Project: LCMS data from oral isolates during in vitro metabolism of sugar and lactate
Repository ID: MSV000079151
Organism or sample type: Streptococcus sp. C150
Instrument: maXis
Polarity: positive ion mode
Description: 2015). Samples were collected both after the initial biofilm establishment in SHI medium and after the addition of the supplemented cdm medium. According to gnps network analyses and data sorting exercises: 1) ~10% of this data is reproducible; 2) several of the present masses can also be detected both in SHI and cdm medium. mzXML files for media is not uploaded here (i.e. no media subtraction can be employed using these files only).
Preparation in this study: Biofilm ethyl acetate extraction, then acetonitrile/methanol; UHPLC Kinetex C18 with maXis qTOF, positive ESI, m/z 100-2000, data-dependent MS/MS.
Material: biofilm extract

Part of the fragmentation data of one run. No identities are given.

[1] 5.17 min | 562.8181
199.105 45
199.141 45
217.130 41
227.100 31
344.179 100
405.213 32
455.262 38
456.268 35
463.750 77
464.253 40

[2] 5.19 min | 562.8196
171.147 47
183.112 44
199.144 78
342.181 54
344.182 100
427.272 50
454.738 39
455.257 58
463.747 81
464.251 60

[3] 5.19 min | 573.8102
171.148 20
172.144 14
199.142 16
396.960 9
415.154 9
471.927 10
474.743 100
475.242 79
475.750 18
573.813 54

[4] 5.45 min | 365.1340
194.056 12
229.947 11
245.974 11
257.965 13
272.077 13
276.964 11
277.932 14
333.092 16
339.391 12
365.136 100

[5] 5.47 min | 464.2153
151.982 14
182.100 13
277.136 13
301.943 15
325.052 14
356.071 16
395.965 15
427.083 14
447.256 15
464.218 100

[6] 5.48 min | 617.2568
266.171 34
313.118 36
356.417 31
357.124 30
357.180 39
477.983 40
519.562 37
540.003 82
551.213 35
617.260 100

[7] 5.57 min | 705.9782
185.101 12
287.138 15
444.453 13
496.853 12
548.917 13
612.389 16
620.487 13
622.030 14
644.011 100
645.024 31

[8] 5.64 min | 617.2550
170.057 50
183.955 47
453.091 65
475.996 66
482.942 54
519.340 59
540.006 100
541.186 54
559.529 58
562.905 55

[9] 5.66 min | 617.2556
152.071 52
226.113 54
290.008 49
297.120 89
352.916 63
363.155 50
479.197 52
569.597 50
599.051 51
617.252 100

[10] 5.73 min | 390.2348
188.140 66
191.068 57
207.962 55
277.149 100
313.199 57
326.100 66
329.256 57
329.997 66
330.995 59
388.180 69

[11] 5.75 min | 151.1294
120.080 7
121.081 4
122.018 3
134.096 27
135.104 100
136.108 10
151.128 19

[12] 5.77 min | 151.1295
94.075 4
120.080 11
121.084 3
122.096 3
134.096 40
135.104 100
136.107 20
151.130 12

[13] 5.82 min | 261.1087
114.974 12
128.992 16
143.990 12
177.950 14
185.077 13
192.984 13
196.046 14
198.021 16
217.051 13
261.109 100

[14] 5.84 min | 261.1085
116.071 11
134.991 12
159.042 13
202.114 13
216.980 12
227.993 11
228.056 12
238.955 14
255.943 12
261.110 100

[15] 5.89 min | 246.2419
71.885 9
120.080 4
154.913 5
175.923 7
184.947 6
189.065 9
202.981 5
228.236 5
233.997 7
246.240 100

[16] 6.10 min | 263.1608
100.993 11
166.946 11
174.995 12
208.861 12
219.990 11
237.033 13
241.049 12
253.022 13
261.159 12
263.160 100

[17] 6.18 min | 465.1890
283.087 54
287.151 55
304.116 100
358.118 60
364.174 53
392.165 64
406.180 98
407.170 77
414.194 58
431.149 54

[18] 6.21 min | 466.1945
226.104 12
271.106 11
304.118 18
318.124 12
334.160 18
389.151 12
404.156 12
406.178 13
451.174 11
466.198 100

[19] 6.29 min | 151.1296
100.952 5
110.970 5
120.079 16
132.002 8
134.095 44
135.104 100
136.107 5
137.060 5
148.111 5
151.131 31

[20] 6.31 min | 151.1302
91.053 3
120.081 6
134.096 30
135.104 100
136.106 14
151.131 14

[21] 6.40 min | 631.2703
319.127 22
447.162 18
449.038 16
553.209 27
554.207 19
599.159 18
599.250 100
600.249 40
601.246 26
631.266 33

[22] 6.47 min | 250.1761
135.095 11
153.961 11
158.974 13
161.062 12
178.921 12
182.904 11
191.117 12
195.022 11
209.930 12
250.177 100

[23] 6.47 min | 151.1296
93.067 4
110.977 7
120.080 14
133.086 4
134.097 44
135.104 100
136.107 19
137.101 4
149.120 5
151.130 33

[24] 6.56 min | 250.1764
126.032 9
166.942 11
169.103 9
173.128 7
184.988 8
204.085 8
208.948 9
235.095 13
245.110 8
250.177 100

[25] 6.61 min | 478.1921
239.119 17
250.177 100
251.187 38
294.359 18
297.980 17
298.017 17
329.969 18
339.993 17
370.416 19
410.017 21

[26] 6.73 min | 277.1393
115.034 15
132.000 16
144.022 16
157.907 15
184.944 16
201.043 22
202.046 23
212.949 19
230.950 18
277.140 100

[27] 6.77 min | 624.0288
393.968 6
413.975 4
415.971 4
455.990 5
457.982 5
477.988 9
540.000 13
558.017 5
622.028 100
624.029 4

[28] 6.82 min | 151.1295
110.008 4
120.080 16
121.086 7
132.000 4
134.096 32
134.144 3
135.104 100
136.106 20
149.113 4
151.130 17

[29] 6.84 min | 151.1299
120.079 5
134.096 30
135.103 100
136.106 15
151.130 26

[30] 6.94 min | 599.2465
137.083 16
186.985 14
249.096 15
401.861 14
540.598 15
551.209 16
581.235 17
582.234 20
583.248 18
599.250 100
